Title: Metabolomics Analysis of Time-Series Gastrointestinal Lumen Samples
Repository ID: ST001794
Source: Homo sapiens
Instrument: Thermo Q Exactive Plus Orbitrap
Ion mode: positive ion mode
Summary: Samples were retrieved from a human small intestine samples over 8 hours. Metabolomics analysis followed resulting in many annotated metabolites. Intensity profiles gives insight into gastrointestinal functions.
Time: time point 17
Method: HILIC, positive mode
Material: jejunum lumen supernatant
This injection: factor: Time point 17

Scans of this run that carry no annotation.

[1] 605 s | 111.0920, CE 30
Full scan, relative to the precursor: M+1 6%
m/z (Th)	intensity
70.0654	23
111.0920	100

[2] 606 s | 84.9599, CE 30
m/z (Th)	intensity
56.9652	80
84.9600	100

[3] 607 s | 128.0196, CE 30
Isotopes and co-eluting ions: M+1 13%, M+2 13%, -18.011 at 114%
m/z (Th)	intensity
72.7365	94
77.8413	100
83.9487	87
118.8224	85

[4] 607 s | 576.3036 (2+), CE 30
m/z (Th)	intensity
110.0714	22
155.0933	9
217.1188	61
235.1191	27
249.0985	7
259.1355	9
266.1267	27
314.1717	100
314.6516	15
363.1786	25
419.7194	7
468.2465	5
500.2387	6
573.3131	8
576.3036	36
628.2901	7
838.4363	49
886.4710	5

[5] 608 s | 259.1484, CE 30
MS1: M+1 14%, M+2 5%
m/z (Th)	intensity
110.0717	100
201.0339	27
227.4542	16

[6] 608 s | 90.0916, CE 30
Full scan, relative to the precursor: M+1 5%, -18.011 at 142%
m/z (Th)	intensity
64.8287	86
90.0918	100

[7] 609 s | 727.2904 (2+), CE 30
m/z (Th)	intensity
121.0286	24
126.0556	15
144.0665	4
167.0345	28
179.0348	11
186.0771	11
197.0453	18
204.0878	13
256.0830	11
274.0929	100
282.1106	5
292.1035	30
300.1194	19
366.1415	5
399.1878	15
417.2000	13
495.1847	5
506.2485	34

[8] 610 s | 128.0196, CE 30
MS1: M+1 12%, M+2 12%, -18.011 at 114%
m/z (Th)	intensity
50.5804	73
55.3451	60
66.1989	52
76.6063	56
87.2957	68
118.0353	100

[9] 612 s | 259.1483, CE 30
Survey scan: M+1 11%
m/z (Th)	intensity
65.5751	11
110.0717	52
196.3239	100
232.4112	10
248.2572	13

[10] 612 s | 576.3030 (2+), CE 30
m/z (Th)	intensity
101.0713	5
110.0718	23
155.0934	6
201.0424	6
217.1191	51
235.1198	30
249.1006	6
266.0977	4
266.1263	28
314.1715	100
314.6529	23
363.1789	23
405.7220	5
419.7227	10
466.7018	5
576.3011	44
628.2971	16
838.4326	46

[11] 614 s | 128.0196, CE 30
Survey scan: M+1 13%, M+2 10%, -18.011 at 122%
m/z (Th)	intensity
71.5850	100
87.4349	92
100.7300	95
104.6363	99

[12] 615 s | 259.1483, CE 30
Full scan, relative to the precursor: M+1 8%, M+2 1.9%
m/z (Th)	intensity
110.0715	100
155.5237	64
171.2385	58
202.0355	73

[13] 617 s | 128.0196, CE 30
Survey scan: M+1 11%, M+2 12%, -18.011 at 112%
m/z (Th)	intensity
50.3186	66
86.8158	100
103.1019	83

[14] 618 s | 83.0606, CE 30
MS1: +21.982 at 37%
m/z (Th)	intensity
56.0499	1
83.0606	100

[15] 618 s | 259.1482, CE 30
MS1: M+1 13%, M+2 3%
m/z (Th)	intensity
110.0722	100
166.1804	72
193.9964	90
203.8814	83
256.2828	97

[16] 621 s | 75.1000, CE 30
m/z (Th)	intensity
52.0249	1
75.0999	100

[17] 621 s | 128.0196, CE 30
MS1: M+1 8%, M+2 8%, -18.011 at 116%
m/z (Th)	intensity
56.3319	79
83.1883	80
112.9221	100

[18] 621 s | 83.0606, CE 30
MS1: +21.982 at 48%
m/z (Th)	intensity
56.0499	1
83.0606	100

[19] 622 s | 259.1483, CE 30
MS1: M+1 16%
m/z (Th)	intensity
56.7817	75
59.4582	86
72.6076	74
141.4410	96
172.2838	94
182.3548	89
201.4808	87
203.5204	95
218.8167	93
253.8814	100

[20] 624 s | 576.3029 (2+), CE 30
m/z (Th)	intensity
84.4223	8
92.7975	8
101.0710	12
110.0715	18
175.6040	10
201.5475	11
217.1201	56
235.1184	36
249.0976	8
266.1266	16
314.1712	100
314.6514	10
363.1791	41
419.7245	11
573.3192	15
576.3002	54
838.4206	35

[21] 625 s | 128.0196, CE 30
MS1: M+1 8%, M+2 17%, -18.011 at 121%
m/z (Th)	intensity
55.5591	100
57.5625	93
58.9898	87
83.1377	97

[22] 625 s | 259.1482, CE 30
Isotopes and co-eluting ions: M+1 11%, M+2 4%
m/z (Th)	intensity
84.0448	88
96.0657	78
111.9031	81
139.0316	100

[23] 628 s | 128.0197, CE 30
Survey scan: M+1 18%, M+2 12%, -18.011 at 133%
m/z (Th)	intensity
52.5229	63
64.6070	60
76.7273	65
85.5941	61
86.9564	100
92.2380	66
92.7017	60
99.2127	67

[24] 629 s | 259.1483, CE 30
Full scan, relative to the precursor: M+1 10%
m/z (Th)	intensity
50.4991	96
127.2098	100
134.1038	86

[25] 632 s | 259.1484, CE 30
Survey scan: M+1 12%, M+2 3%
m/z (Th)	intensity
58.2225	89
71.2058	94
88.8929	94
116.8918	99
135.5415	100
226.1234	99

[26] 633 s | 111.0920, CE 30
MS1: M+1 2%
m/z (Th)	intensity
70.0654	23
111.0920	100

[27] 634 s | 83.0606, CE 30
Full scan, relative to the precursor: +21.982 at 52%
m/z (Th)	intensity
56.0497	1
83.0606	100

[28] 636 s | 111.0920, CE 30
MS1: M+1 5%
m/z (Th)	intensity
70.0654	20
111.0920	100

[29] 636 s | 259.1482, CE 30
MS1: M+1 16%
m/z (Th)	intensity
76.0548	52
77.9566	52
105.0433	50
253.8825	100

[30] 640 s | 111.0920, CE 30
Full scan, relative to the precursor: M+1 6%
m/z (Th)	intensity
70.0654	22
111.0920	100

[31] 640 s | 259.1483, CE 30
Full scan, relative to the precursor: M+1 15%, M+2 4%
m/z (Th)	intensity
95.9144	62
107.0392	67
135.8810	66
172.0463	79
215.9016	68
253.8839	100

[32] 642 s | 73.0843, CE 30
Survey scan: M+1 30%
m/z (Th)	intensity
73.0843	100

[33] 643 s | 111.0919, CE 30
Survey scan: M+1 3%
m/z (Th)	intensity
70.0653	22
111.0919	100

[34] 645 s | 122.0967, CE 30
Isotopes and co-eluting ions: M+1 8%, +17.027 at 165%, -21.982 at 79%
m/z (Th)	intensity
79.0542	1
122.0967	100

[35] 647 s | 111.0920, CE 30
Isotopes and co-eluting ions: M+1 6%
m/z (Th)	intensity
70.0653	21
111.0919	100

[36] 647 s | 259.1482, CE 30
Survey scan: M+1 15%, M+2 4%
m/z (Th)	intensity
50.0937	61
107.8415	56
200.8121	68
201.6343	57
253.8832	100

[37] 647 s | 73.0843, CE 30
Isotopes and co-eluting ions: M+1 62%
m/z (Th)	intensity
72.1600	2
73.0843	100

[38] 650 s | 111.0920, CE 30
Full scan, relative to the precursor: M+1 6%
m/z (Th)	intensity
70.0654	21
111.0920	100

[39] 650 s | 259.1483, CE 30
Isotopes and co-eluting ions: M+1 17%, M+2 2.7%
m/z (Th)	intensity
56.2513	51
101.2865	56
203.3148	58
215.9006	57
217.0727	52
253.8802	100

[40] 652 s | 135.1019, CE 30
m/z (Th)	intensity
91.9691	100

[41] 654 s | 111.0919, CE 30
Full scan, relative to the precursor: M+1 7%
m/z (Th)	intensity
70.0654	23
111.0920	100

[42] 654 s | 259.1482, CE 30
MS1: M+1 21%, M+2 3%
m/z (Th)	intensity
87.8917	55
148.8568	53
215.9017	49
253.8813	100

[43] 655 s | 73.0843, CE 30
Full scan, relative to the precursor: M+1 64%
m/z (Th)	intensity
54.7701	2
73.0843	100

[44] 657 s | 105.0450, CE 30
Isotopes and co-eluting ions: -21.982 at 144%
m/z (Th)	intensity
62.1326	82
64.5934	100

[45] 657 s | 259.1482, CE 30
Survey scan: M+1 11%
m/z (Th)	intensity
101.8567	50
197.8923	64
202.9566	52
215.9016	55
253.8813	100

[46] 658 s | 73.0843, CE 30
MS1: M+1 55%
m/z (Th)	intensity
56.0578	4
73.0843	100

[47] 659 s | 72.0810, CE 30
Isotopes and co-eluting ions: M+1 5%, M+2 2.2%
m/z (Th)	intensity
55.0547	3
72.0810	100

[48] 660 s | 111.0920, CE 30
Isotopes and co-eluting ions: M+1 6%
m/z (Th)	intensity
70.0654	22
111.0920	100

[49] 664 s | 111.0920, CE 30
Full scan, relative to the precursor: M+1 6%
m/z (Th)	intensity
70.0654	22
111.0920	100

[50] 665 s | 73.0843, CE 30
m/z (Th)	intensity
51.5448	2
73.0843	100

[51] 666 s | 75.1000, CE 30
m/z (Th)	intensity
75.0999	100

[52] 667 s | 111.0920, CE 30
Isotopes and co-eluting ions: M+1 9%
m/z (Th)	intensity
70.0654	22
111.0920	100

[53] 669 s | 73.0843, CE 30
m/z (Th)	intensity
72.0040	2
73.0843	100

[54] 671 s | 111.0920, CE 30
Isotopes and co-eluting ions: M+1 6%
m/z (Th)	intensity
70.0654	25
111.0920	100

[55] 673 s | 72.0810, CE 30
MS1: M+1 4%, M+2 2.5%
m/z (Th)	intensity
55.0546	3
72.0810	100

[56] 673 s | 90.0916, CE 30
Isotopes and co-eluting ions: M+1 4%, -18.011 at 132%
m/z (Th)	intensity
72.0809	100

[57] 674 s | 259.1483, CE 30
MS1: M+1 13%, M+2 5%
m/z (Th)	intensity
54.0412	14
85.0796	18
115.0613	18
197.8921	21
215.9021	65
253.8815	100

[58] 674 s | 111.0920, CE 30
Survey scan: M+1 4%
m/z (Th)	intensity
70.0654	22
111.0920	100

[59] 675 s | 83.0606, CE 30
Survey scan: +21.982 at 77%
m/z (Th)	intensity
56.0499	2
83.0606	100

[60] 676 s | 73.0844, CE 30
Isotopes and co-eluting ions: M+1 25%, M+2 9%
m/z (Th)	intensity
55.9885	2
73.0843	100

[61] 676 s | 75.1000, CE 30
m/z (Th)	intensity
75.0999	100

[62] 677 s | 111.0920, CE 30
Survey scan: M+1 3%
m/z (Th)	intensity
70.0654	23
111.0920	100

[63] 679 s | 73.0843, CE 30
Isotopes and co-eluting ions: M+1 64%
m/z (Th)	intensity
71.4068	2
73.0843	100

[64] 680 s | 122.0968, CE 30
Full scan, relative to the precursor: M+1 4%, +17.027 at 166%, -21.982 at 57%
m/z (Th)	intensity
122.0601	5
122.0967	100

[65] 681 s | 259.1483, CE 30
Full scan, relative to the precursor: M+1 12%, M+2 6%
m/z (Th)	intensity
60.0105	21
60.0176	23
103.0387	31
197.8922	44
201.9402	25
203.1494	26
213.7932	25
215.9025	88
253.8818	100

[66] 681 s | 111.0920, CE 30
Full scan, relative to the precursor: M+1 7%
m/z (Th)	intensity
70.0654	21
111.0920	100

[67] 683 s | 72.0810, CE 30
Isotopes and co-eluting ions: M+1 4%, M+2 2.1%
m/z (Th)	intensity
55.0546	3
72.0810	100

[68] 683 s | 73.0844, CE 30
m/z (Th)	intensity
73.0843	100

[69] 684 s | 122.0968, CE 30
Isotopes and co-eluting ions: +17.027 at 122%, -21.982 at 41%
m/z (Th)	intensity
79.0541	1
122.0968	100

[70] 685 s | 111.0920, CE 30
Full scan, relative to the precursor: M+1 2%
m/z (Th)	intensity
70.0654	22
111.0920	100

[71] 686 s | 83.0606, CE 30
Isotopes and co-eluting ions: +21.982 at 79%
m/z (Th)	intensity
59.6236	1
83.0606	100

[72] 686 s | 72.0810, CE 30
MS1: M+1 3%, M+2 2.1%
m/z (Th)	intensity
55.0547	2
72.0810	100

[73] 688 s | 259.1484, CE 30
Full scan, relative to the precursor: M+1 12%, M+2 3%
m/z (Th)	intensity
197.8922	39
201.9354	23
215.9032	100
241.8813	31
253.8814	98

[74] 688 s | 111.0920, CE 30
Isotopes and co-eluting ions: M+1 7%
m/z (Th)	intensity
70.0653	23
111.0920	100
